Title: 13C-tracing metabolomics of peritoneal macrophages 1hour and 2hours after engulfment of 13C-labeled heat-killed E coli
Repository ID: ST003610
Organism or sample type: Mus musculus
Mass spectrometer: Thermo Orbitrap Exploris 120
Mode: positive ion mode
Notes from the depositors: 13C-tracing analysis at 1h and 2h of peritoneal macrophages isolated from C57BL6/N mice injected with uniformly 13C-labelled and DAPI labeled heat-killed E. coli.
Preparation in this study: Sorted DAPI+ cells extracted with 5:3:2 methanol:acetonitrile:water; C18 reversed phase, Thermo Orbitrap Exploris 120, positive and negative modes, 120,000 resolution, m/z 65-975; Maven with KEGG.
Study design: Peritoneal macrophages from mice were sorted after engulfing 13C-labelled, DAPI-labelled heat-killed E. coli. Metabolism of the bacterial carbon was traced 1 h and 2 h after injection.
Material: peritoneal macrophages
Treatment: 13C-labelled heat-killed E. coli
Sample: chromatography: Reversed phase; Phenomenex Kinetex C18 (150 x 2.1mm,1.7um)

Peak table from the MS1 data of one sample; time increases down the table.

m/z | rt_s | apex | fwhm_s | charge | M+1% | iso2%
744.591 | 136 | 1.4e5 | 18 | 1 | 53 | -
129.066 | 136 | 1.4e5 | 3 | - | - | -
433.178 | 136 | 1.3e5 | 1 | - | - | -
95.061 | 136 | 1.1e5 | 3 | - | - | -
833.651 | 136 | 1.1e5 | 8 | 1 | 54 | -
402.228 | 136 | 9.7e4 | 1 | - | - | -
767.542 | 136 | 9.6e4 | 10 | - | - | -
626.339 | 136 | 8.0e4 | 5 | - | - | -
434.305 | 136 | 7.8e4 | 8 | - | - | -
499.314 | 136 | 5.3e5 | 2 | 2 | 56 | -
395.363 | 136 | 3.4e5 | 2 | 1 | 24 | -
523.805 | 136 | 2.8e5 | 2 | 2 | 67 | -
501.792 | 136 | 2.4e5 | 2 | - | - | -
333.146 | 136 | 1.5e5 | 2 | - | - | -
450.204 | 136 | 1.4e5 | 2 | - | - | -
197.154 | 136 | 1.2e5 | 2 | - | - | -
345.167 | 136 | 1.1e5 | 1 | - | - | -
417.345 | 136 | 1.0e5 | 2 | - | - | -
304.894 | 136 | 9.2e4 | 29 | - | - | -
319.224 | 136 | 8.8e4 | 12 | - | - | -
311.164 | 136 | 1.6e5 | 2 | - | - | -
477.301 | 136 | 1.0e5 | 2 | - | - | -
479.779 | 136 | 9.2e4 | 2 | - | - | -
440.410 | 136 | 1.0e6 | 3 | 1 | 27 | -
722.555 | 136 | 4.0e5 | 5 | 1 | 37 | -
414.228 | 136 | 3.6e5 | 2 | 1 | 22 | -
462.298 | 136 | 3.3e5 | 3 | 1 | 29 | -
932.467 | 136 | 2.1e5 | 2 | 2 | 68 | -
892.543 | 136 | 2.0e5 | 2 | 1 | 51 | -
929.989 | 136 | 1.9e5 | 2 | 2 | 99 | -
701.576 | 136 | 1.6e5 | 5 | - | - | -
209.154 | 136 | 1.6e5 | 2 | - | - | -
936.569 | 136 | 1.3e5 | 2 | 1 | 46 | -
307.236 | 136 | 1.2e5 | 2 | - | - | -
938.963 | 136 | 7.8e4 | 1 | - | - | -
126.103 | 137 | 1.1e6 | 3 | 1 | 6 | -
128.118 | 137 | 1.0e6 | 4 | 1 | 8 | -
87.092 | 137 | 9.4e5 | 1 | - | - | -
101.071 | 137 | 7.1e5 | 4 | - | - | -
112.087 | 137 | 6.4e5 | 2 | - | - | -
111.092 | 137 | 6.4e5 | 3 | - | - | -
153.114 | 137 | 5.7e5 | 4 | - | - | -
97.076 | 137 | 4.8e5 | 3 | - | - | -
151.098 | 137 | 3.5e5 | 4 | - | - | -
165.114 | 137 | 2.9e5 | 4 | - | - | -
122.071 | 137 | 2.9e5 | 4 | - | - | -
99.092 | 137 | 2.5e5 | 1 | - | - | -
138.103 | 137 | 2.5e5 | 4 | - | - | -
169.145 | 137 | 2.4e5 | 2 | - | - | -
140.118 | 137 | 2.4e5 | 1 | - | - | -
113.108 | 137 | 2.2e5 | 4 | - | - | -
114.103 | 137 | 2.1e5 | 2 | - | - | -
136.087 | 137 | 2.0e5 | 3 | - | - | -
152.118 | 137 | 1.6e5 | 4 | - | - | -
865.966 | 137 | 1.6e5 | 2 | 2 | 101 | -
154.134 | 137 | 1.6e5 | 2 | - | - | -
620.380 | 137 | 1.6e5 | 6 | 1 | 46 | -
103.087 | 137 | 1.6e5 | 4 | - | - | -
142.098 | 137 | 1.5e5 | 4 | - | - | -
101.108 | 137 | 1.4e5 | 3 | - | - | -
98.072 | 137 | 1.4e5 | 4 | - | - | -
419.183 | 137 | 1.4e5 | 2 | - | - | -
927.511 | 137 | 1.2e5 | 2 | 2 | 100 | -
125.107 | 137 | 1.2e5 | 3 | - | - | -
115.087 | 137 | 1.2e5 | 4 | - | - | -
397.201 | 137 | 1.1e5 | 1 | - | - | -
130.134 | 137 | 1.0e5 | 4 | - | - | -
119.082 | 137 | 9.6e4 | 3 | - | - | -
382.316 | 137 | 9.0e4 | 2 | - | - | -
139.098 | 137 | 7.9e4 | 3 | - | - | -
127.087 | 137 | 7.7e4 | 3 | - | - | -
137.082 | 137 | 7.7e4 | 3 | - | - | -
110.071 | 137 | 7.6e5 | 4 | - | - | -
540.426 | 137 | 3.8e5 | 2 | 1 | 34 | -
848.516 | 137 | 1.6e5 | 2 | 1 | 55 | -
868.443 | 137 | 1.4e5 | 2 | 2 | 100 | -
200.201 | 137 | 1.4e5 | 1 | - | - | -
416.373 | 137 | 1.4e5 | 3 | - | - | -
863.488 | 137 | 1.0e5 | 2 | 2 | 116 | -
243.136 | 137 | 2.5e5 | 2 | - | - | -
804.490 | 137 | 1.8e5 | 2 | 1 | 36 | -
338.290 | 137 | 1.5e5 | 2 | - | - | -
277.237 | 137 | 1.2e5 | 2 | - | - | -
299.219 | 137 | 1.1e5 | 2 | - | - | -
343.245 | 137 | 1.1e5 | 2 | - | - | -
294.264 | 137 | 1.0e5 | 1 | - | - | -
112.520 | 137 | 8.6e4 | 9 | - | - | -
267.172 | 137 | 5.2e5 | 2 | 1 | 12 | -
110.522 | 137 | 3.2e5 | 8 | - | - | -
571.429 | 137 | 1.8e5 | 3 | 2 | 65 | -
760.464 | 137 | 1.4e5 | 2 | 1 | 50 | -
340.394 | 137 | 1.3e5 | 19 | 1 | 27 | -
289.154 | 137 | 8.8e4 | 2 | - | - | -
219.195 | 138 | 1.0e5 | 1 | - | - | -
818.454 | 138 | 1.4e6 | 2 | 1 | 42 | 11
823.409 | 138 | 1.2e6 | 2 | 1 | 47 | 13
235.169 | 138 | 3.0e5 | 2 | - | - | -
716.523 | 138 | 2.8e5 | 15 | - | - | -
716.437 | 138 | 1.1e5 | 2 | 1 | 46 | -
530.324 | 138 | 1.1e6 | 2 | 1 | 31 | 7
288.199 | 138 | 5.6e5 | 2 | 1 | 17 | -
552.306 | 138 | 3.3e5 | 2 | 1 | 25 | -
625.335 | 138 | 1.8e5 | 5 | - | - | -
570.356 | 138 | 9.4e4 | 5 | - | - | -
204.138 | 138 | 9.0e4 | 1 | - | - | -
672.411 | 138 | 8.8e4 | 1 | - | - | -
249.185 | 138 | 7.6e4 | 2 | - | - | -
574.288 | 139 | 9.8e4 | 2 | - | - | -
532.254 | 139 | 1.3e6 | 2 | 1 | 29 | 4
515.228 | 139 | 5.1e5 | 2 | 1 | 30 | -
300.290 | 139 | 3.4e5 | 4 | 1 | 19 | -
484.379 | 139 | 2.7e5 | 3 | - | - | -
560.286 | 139 | 2.4e5 | 2 | 1 | 34 | -
553.184 | 139 | 2.3e5 | 2 | 1 | 34 | -
966.018 | 139 | 9.5e4 | 1 | 2 | 108 | -
963.541 | 139 | 9.4e4 | 1 | 2 | 95 | -
968.496 | 139 | 8.8e4 | 1 | 2 | 86 | -
324.199 | 139 | 8.4e4 | 2 | - | - | -
162.104 | 139 | 1.1e5 | 2 | - | - | -
298.274 | 139 | 1.1e6 | 4 | 1 | 19 | -
365.136 | 139 | 3.3e5 | 2 | 1 | 21 | -
549.416 | 139 | 1.7e5 | 4 | 2 | 60 | -
363.220 | 139 | 9.1e4 | 1 | - | - | -
335.219 | 139 | 9.1e4 | 2 | - | - | -
163.075 | 139 | 8.1e4 | 2 | - | - | -
482.324 | 139 | 8.1e4 | 5 | - | - | -
282.279 | 140 | 1.1e6 | 4 | 1 | 22 | -
322.272 | 140 | 7.2e5 | 4 | 1 | 20 | -
368.425 | 140 | 3.8e5 | 2 | 1 | 31 | -
704.517 | 140 | 7.7e4 | 2 | - | - | -
306.264 | 140 | 1.6e6 | 2 | 1 | 17 | -
389.727 | 140 | 1.3e5 | 8 | - | - | -
311.219 | 140 | 1.2e5 | 1 | - | - | -
145.122 | 140 | 8.1e4 | 2 | - | - | -
128.118 | 140 | 8.5e5 | 4 | - | - | -
421.233 | 140 | 7.6e5 | 2 | 1 | 19 | -
87.092 | 140 | 7.5e5 | 1 | - | - | -
126.103 | 140 | 7.3e5 | 4 | - | - | -
97.076 | 140 | 6.1e5 | 2 | - | - | -
110.071 | 140 | 5.9e5 | 5 | - | - | -
101.071 | 140 | 5.7e5 | 5 | - | - | -
112.087 | 140 | 5.2e5 | 5 | - | - | -
111.092 | 140 | 4.7e5 | 4 | - | - | -
122.071 | 140 | 3.1e5 | 5 | - | - | -
138.103 | 140 | 2.3e5 | 3 | - | - | -
169.145 | 140 | 2.0e5 | 4 | - | - | -
114.103 | 140 | 1.6e5 | 5 | - | - | -
289.237 | 140 | 1.5e5 | 2 | - | - | -
660.490 | 140 | 1.2e5 | 2 | 1 | 34 | -
208.156 | 140 | 1.0e5 | 3 | - | - | -
196.156 | 140 | 1.0e5 | 2 | - | - | -
444.308 | 140 | 8.7e4 | 2 | - | - | -
175.098 | 140 | 8.1e4 | 5 | - | - | -
139.098 | 140 | 8.0e4 | 5 | - | - | -
320.256 | 140 | 1.2e6 | 5 | 1 | 19 | -
454.293 | 140 | 1.1e6 | 4 | 1 | 21 | 4
476.275 | 140 | 2.5e5 | 4 | 1 | 25 | -
475.363 | 140 | 2.1e5 | 4 | - | - | -
343.332 | 140 | 9.3e4 | 3 | - | - | -
383.204 | 140 | 7.7e4 | 2 | - | - | -
616.463 | 141 | 2.5e5 | 2 | 1 | 26 | -
473.357 | 141 | 1.2e5 | 4 | 1 | 37 | -
221.154 | 141 | 9.9e4 | 1 | - | - | -
400.306 | 141 | 9.4e4 | 2 | - | - | -
572.437 | 141 | 4.0e5 | 2 | 1 | 30 | -
321.251 | 141 | 2.3e5 | 2 | - | - | -
299.269 | 141 | 1.4e5 | 3 | - | - | -
498.257 | 141 | 9.5e4 | 3 | - | - | -
729.252 | 141 | 7.9e5 | 2 | 1 | 42 | 10
450.356 | 141 | 4.4e5 | 3 | 1 | 29 | -
724.297 | 141 | 4.1e5 | 2 | 1 | 40 | -
328.321 | 141 | 1.8e5 | 2 | - | - | -
356.280 | 141 | 1.6e5 | 2 | - | - | -
361.235 | 141 | 1.2e5 | 2 | - | - | -
533.366 | 141 | 9.3e4 | 1 | - | - | -
528.411 | 141 | 6.7e5 | 2 | 1 | 24 | -
726.535 | 141 | 4.2e5 | 21 | - | - | -
705.437 | 141 | 1.2e5 | 2 | 2 | 97 | -
316.285 | 141 | 8.3e4 | 2 | - | - | -
727.450 | 141 | 7.7e4 | 1 | 2 | 86 | -
484.385 | 142 | 8.7e5 | 1 | 1 | 23 | -
683.424 | 142 | 1.9e5 | 2 | 2 | 93 | -
527.403 | 142 | 1.5e5 | 4 | 2 | 64 | -
489.340 | 142 | 1.3e5 | 2 | - | - | -
482.288 | 142 | 1.3e5 | 2 | - | - | -
405.167 | 142 | 1.1e5 | 2 | - | - | -
685.902 | 142 | 7.6e4 | 2 | 2 | 72 | -
149.023 | 142 | 1.5e5 | 2 | - | - | -
440.358 | 142 | 9.6e5 | 2 | 1 | 24 | -
279.159 | 142 | 3.7e5 | 2 | 1 | 18 | -
661.411 | 142 | 2.7e5 | 2 | 2 | 87 | -
445.314 | 142 | 2.6e5 | 2 | 1 | 22 | -
558.319 | 142 | 2.5e5 | 2 | 1 | 34 | -
663.889 | 142 | 1.1e5 | 2 | 2 | 61 | -
396.332 | 143 | 9.2e5 | 2 | 1 | 21 | -
401.287 | 143 | 4.3e5 | 2 | 1 | 23 | -
641.876 | 143 | 1.0e5 | 2 | 2 | 89 | -
352.306 | 143 | 8.3e5 | 2 | 1 | 19 | -
357.261 | 143 | 5.1e5 | 2 | 1 | 19 | -
639.398 | 143 | 3.6e5 | 2 | 2 | 67 | -
313.235 | 143 | 7.9e5 | 2 | 1 | 16 | -
308.280 | 143 | 7.6e5 | 2 | 1 | 15 | -
291.253 | 143 | 6.7e5 | 2 | 1 | 20 | -
617.385 | 143 | 4.8e5 | 2 | 2 | 67 | -
454.389 | 143 | 4.3e5 | 3 | 1 | 32 | -
335.279 | 143 | 3.5e5 | 2 | 1 | 22 | -
619.863 | 143 | 1.6e5 | 2 | 2 | 60 | -
339.208 | 143 | 1.3e5 | 2 | - | - | -
921.295 | 143 | 9.2e4 | 1 | - | - | -
500.361 | 143 | 9.1e4 | 2 | 2 | 65 | -
727.537 | 143 | 8.1e4 | 21 | - | - | -
595.372 | 143 | 4.8e5 | 2 | 2 | 88 | -
480.309 | 143 | 4.7e5 | 4 | 1 | 23 | -
342.337 | 143 | 3.7e5 | 5 | 1 | 23 | -
80.504 | 143 | 1.9e5 | 22 | - | - | -
478.348 | 143 | 1.7e5 | 2 | - | - | -
597.849 | 143 | 1.5e5 | 2 | 2 | 80 | -
456.367 | 143 | 1.4e5 | 2 | - | - | -
693.373 | 143 | 1.4e5 | 1 | - | - | -
454.361 | 143 | 1.3e5 | 2 | - | - | -
269.209 | 143 | 1.1e5 | 2 | - | - | -
780.554 | 143 | 8.0e4 | 41 | - | - | -
575.836 | 144 | 1.5e5 | 2 | 2 | 71 | -
502.291 | 144 | 1.5e5 | 4 | 1 | 29 | -
438.503 | 144 | 1.4e5 | 9 | - | - | -
573.359 | 144 | 4.4e5 | 2 | 2 | 64 | -
551.345 | 144 | 3.2e5 | 2 | 2 | 70 | -
368.352 | 144 | 1.6e5 | 5 | - | - | -
553.823 | 144 | 1.3e5 | 2 | 2 | 77 | -
456.335 | 144 | 1.2e5 | 2 | 2 | 56 | -
505.390 | 144 | 1.2e5 | 3 | 2 | 64 | -
338.342 | 144 | 8.3e5 | 3 | 1 | 25 | -
280.263 | 144 | 2.4e5 | 3 | 1 | 17 | -
529.332 | 144 | 1.1e5 | 1 | 2 | 68 | -
508.304 | 144 | 8.5e4 | 2 | - | - | -
430.389 | 145 | 1.2e6 | 4 | 1 | 29 | 5
531.810 | 145 | 8.2e4 | 2 | 2 | 60 | -
434.321 | 145 | 7.8e4 | 2 | - | - | -
768.492 | 145 | 3.1e5 | 21 | - | - | -
564.296 | 145 | 2.4e5 | 2 | 1 | 41 | -
569.251 | 145 | 1.5e5 | 2 | 1 | 34 | -
214.180 | 145 | 1.4e5 | 2 | - | - | -
742.539 | 146 | 1.5e5 | 22 | - | - | -
352.230 | 146 | 8.9e4 | 2 | - | - | -
746.510 | 146 | 1.0e6 | 22 | 1 | 44 | -
680.481 | 146 | 2.3e5 | 19 | - | - | -
722.506 | 146 | 8.2e4 | 2 | 1 | 41 | -
80.615 | 146 | 8.0e4 | 18 | - | - | -
174.128 | 146 | 1.7e5 | 5 | - | - | -
685.436 | 146 | 1.7e5 | 21 | - | - | -
360.362 | 146 | 1.6e5 | 4 | - | - | -
678.479 | 146 | 1.2e5 | 2 | 1 | 34 | -
850.252 | 146 | 7.7e4 | 8 | 1 | 75 | -
112.087 | 147 | 4.1e5 | 2 | - | - | -
425.215 | 147 | 3.7e5 | 3 | 1 | 22 | -
634.453 | 147 | 1.5e5 | 2 | 1 | 35 | -
546.356 | 147 | 9.0e4 | 6 | 1 | 41 | -
630.479 | 147 | 8.4e4 | 2 | - | - | -
460.280 | 147 | 1.0e6 | 5 | 1 | 26 | -
482.262 | 147 | 3.4e5 | 4 | 1 | 26 | -
302.215 | 147 | 2.2e5 | 2 | 1 | 16 | -
590.427 | 147 | 2.0e5 | 2 | 1 | 34 | -
586.453 | 147 | 1.0e5 | 2 | 1 | 32 | -
686.439 | 147 | 8.4e4 | 21 | - | - | -
214.216 | 147 | 7.9e4 | 2 | - | - | -
546.400 | 148 | 2.3e5 | 2 | 1 | 37 | -
748.515 | 148 | 1.0e5 | 20 | - | - | -
502.374 | 148 | 2.6e5 | 2 | 1 | 31 | -
542.427 | 148 | 1.2e5 | 2 | 1 | 31 | -
172.133 | 148 | 9.6e4 | 1 | - | - | -
458.348 | 148 | 2.8e5 | 2 | 1 | 33 | -
463.303 | 148 | 1.2e5 | 3 | - | - | -
502.317 | 148 | 1.4e6 | 2 | 1 | 31 | 5
518.322 | 148 | 5.5e5 | 5 | 1 | 25 | -
485.290 | 148 | 5.1e5 | 2 | - | - | -
530.348 | 148 | 3.9e5 | 2 | 1 | 35 | -
414.321 | 148 | 2.5e5 | 2 | 1 | 26 | -
553.328 | 148 | 2.4e5 | 2 | 1 | 32 | -
419.277 | 148 | 1.8e5 | 2 | 1 | 27 | -
523.246 | 148 | 1.6e5 | 2 | 1 | 32 | -
498.400 | 148 | 1.2e5 | 2 | - | - | -
102.128 | 149 | 1.3e6 | 11 | - | - | -
284.331 | 149 | 4.5e5 | 10 | - | - | -
370.295 | 149 | 1.5e5 | 2 | 1 | 32 | -
190.135 | 149 | 1.4e5 | 1 | - | - | -
375.251 | 149 | 1.3e5 | 2 | - | - | -
454.374 | 149 | 8.5e4 | 2 | - | - | -
496.340 | 149 | 1.4e6 | 5 | 1 | 25 | 4
529.382 | 149 | 1.9e5 | 2 | 2 | 48 | -
769.495 | 149 | 1.5e5 | 18 | - | - | -
551.395 | 149 | 1.2e5 | 2 | 2 | 56 | -
112.520 | 149 | 8.0e4 | 13 | - | - | -
830.570 | 149 | 2.0e5 | 19 | - | - | -
663.454 | 149 | 1.6e5 | 24 | 1 | 48 | -
572.371 | 149 | 1.2e5 | 4 | 1 | 31 | -
681.484 | 149 | 1.1e5 | 19 | - | - | -
852.552 | 149 | 1.0e5 | 14 | 1 | 50 | -
668.469 | 149 | 8.9e4 | 5 | 2 | 59 | -
285.334 | 150 | 9.1e4 | 9 | - | - | -
646.957 | 150 | 7.9e4 | 4 | 2 | 50 | -
99.056 | 150 | 1.3e6 | 1 | - | - | -
228.232 | 150 | 3.3e5 | 2 | 1 | 11 | -
327.251 | 150 | 1.4e5 | 2 | - | - | -
337.144 | 150 | 1.0e5 | 2 | - | - | -
305.269 | 150 | 9.5e4 | 2 | - | - | -
486.296 | 150 | 5.3e5 | 5 | - | - | -
463.131 | 150 | 2.0e5 | 2 | 1 | 38 | 19
485.113 | 150 | 1.4e5 | 2 | 1 | 33 | -
480.157 | 150 | 1.4e5 | 2 | - | - | -
322.295 | 150 | 1.1e5 | 2 | - | - | -
445.120 | 150 | 9.9e4 | 1 | - | - | -
485.356 | 150 | 2.3e5 | 2 | 2 | 48 | -
624.443 | 150 | 1.3e5 | 4 | 2 | 62 | -
379.284 | 150 | 1.3e5 | 2 | - | - | -
646.456 | 150 | 9.3e4 | 6 | 1 | 43 | -
463.343 | 151 | 2.1e5 | 2 | 2 | 58 | -
283.224 | 151 | 1.5e5 | 2 | - | - | -
602.430 | 151 | 1.8e5 | 6 | 2 | 68 | -
487.299 | 151 | 1.2e5 | 5 | - | - | -
465.820 | 151 | 8.5e4 | 2 | - | - | -
441.330 | 151 | 1.5e5 | 2 | 2 | 53 | -
831.574 | 151 | 1.2e5 | 15 | - | - | -
443.807 | 151 | 9.1e4 | 2 | 2 | 47 | -
580.416 | 151 | 2.1e5 | 4 | 2 | 66 | -
361.177 | 151 | 2.0e5 | 2 | - | - | -
189.127 | 151 | 8.5e4 | 1 | - | - | -
558.403 | 152 | 2.4e5 | 7 | 2 | 61 | -
378.321 | 152 | 2.0e5 | 2 | - | - | -
254.248 | 152 | 5.2e5 | 4 | 1 | 17 | -
536.390 | 152 | 3.0e5 | 6 | 1 | 23 | -
788.233 | 153 | 9.3e4 | 17 | - | - | -
430.914 | 153 | 8.1e4 | 18 | - | - | -
385.379 | 153 | 1.1e5 | 9 | - | - | -
538.868 | 153 | 9.6e4 | 6 | - | - | -
326.305 | 153 | 9.3e4 | 4 | - | - | -
348.287 | 153 | 1.1e5 | 4 | - | - | -
732.547 | 153 | 9.9e4 | 2 | - | - | -
251.047 | 153 | 7.9e4 | 1 | - | - | -
128.118 | 154 | 7.9e5 | 3 | 1 | 5 | -
87.092 | 154 | 5.5e5 | 3 | - | - | -
112.087 | 154 | 5.1e5 | 3 | - | - | -
97.076 | 154 | 4.6e5 | 3 | - | - | -
688.521 | 154 | 1.4e5 | 2 | 1 | 47 | -
576.466 | 154 | 1.5e5 | 5 | 1 | 39 | -
644.495 | 154 | 2.1e5 | 2 | 1 | 33 | -
752.550 | 154 | 1.7e5 | 21 | - | - | -
490.329 | 154 | 8.6e4 | 4 | - | - | -
429.261 | 155 | 5.9e5 | 2 | 1 | 24 | -
522.356 | 155 | 5.4e5 | 5 | 1 | 30 | -
407.279 | 155 | 4.2e5 | 2 | 1 | 22 | -
773.529 | 155 | 2.0e5 | 21 | - | - | -
110.522 | 155 | 1.1e5 | 2 | - | - | -
202.135 | 155 | 1.6e5 | 2 | - | - | -
409.293 | 155 | 8.0e4 | 2 | - | - | -
600.468 | 155 | 2.5e5 | 2 | 1 | 30 | -
398.233 | 155 | 1.4e5 | 2 | - | - | -
441.199 | 155 | 9.3e4 | 2 | - | - | -
444.405 | 155 | 7.6e4 | 3 | - | - | -
102.128 | 156 | 1.3e6 | 4 | - | - | -
533.415 | 156 | 9.3e4 | 5 | - | - | -
560.881 | 156 | 8.3e4 | 7 | - | - | -
556.442 | 156 | 2.7e5 | 2 | 1 | 38 | -
353.121 | 156 | 2.7e5 | 2 | - | - | -
172.115 | 156 | 1.7e5 | 2 | - | - | -
536.892 | 156 | 1.5e5 | 7 | - | - | -
415.043 | 156 | 1.0e5 | 2 | - | - | -
391.189 | 156 | 1.0e5 | 1 | - | - | -
376.319 | 156 | 1.6e5 | 2 | - | - | -
336.326 | 156 | 1.3e5 | 2 | 1 | 25 | -
516.855 | 156 | 1.2e5 | 3 | 2 | 55 | -
512.416 | 156 | 4.2e5 | 2 | 1 | 28 | -
599.312 | 156 | 4.0e5 | 2 | 1 | 41 | -
514.377 | 156 | 3.2e5 | 3 | 2 | 56 | -
574.317 | 156 | 1.3e5 | 2 | - | - | -
402.321 | 156 | 1.0e5 | 1 | - | - | -
531.274 | 157 | 1.6e6 | 2 | 1 | 37 | 8
553.256 | 157 | 8.8e5 | 2 | 1 | 40 | 7
427.246 | 157 | 1.7e5 | 2 | 1 | 28 | -
569.230 | 157 | 7.8e4 | 2 | - | - | -
128.118 | 157 | 8.2e5 | 2 | - | - | -
576.332 | 157 | 3.5e5 | 2 | 1 | 37 | -
468.390 | 157 | 4.3e5 | 2 | 1 | 24 | -
492.364 | 157 | 3.5e5 | 2 | 2 | 54 | -
316.230 | 157 | 2.7e5 | 2 | 1 | 18 | -
162.907 | 157 | 2.6e5 | 22 | - | - | -
494.842 | 157 | 1.5e5 | 2 | 2 | 42 | -
473.345 | 157 | 1.4e5 | 2 | - | - | -
750.544 | 157 | 1.4e6 | 21 | 1 | 49 | -
424.363 | 157 | 4.3e5 | 2 | 1 | 21 | -
772.526 | 157 | 3.8e5 | 21 | - | - | -
429.319 | 157 | 2.1e5 | 2 | 1 | 27 | -
311.126 | 157 | 1.2e5 | 3 | - | - | -
314.269 | 157 | 1.1e5 | 1 | - | - | -
470.351 | 158 | 3.8e5 | 2 | 2 | 50 | -
385.293 | 158 | 2.0e5 | 2 | - | - | -
472.828 | 158 | 1.3e5 | 2 | 2 | 59 | -
110.020 | 158 | 1.6e6 | 6 | - | - | -
380.337 | 158 | 3.5e5 | 2 | 1 | 21 | -
794.508 | 158 | 1.2e5 | 21 | - | - | -
421.199 | 158 | 1.1e5 | 2 | - | - | -
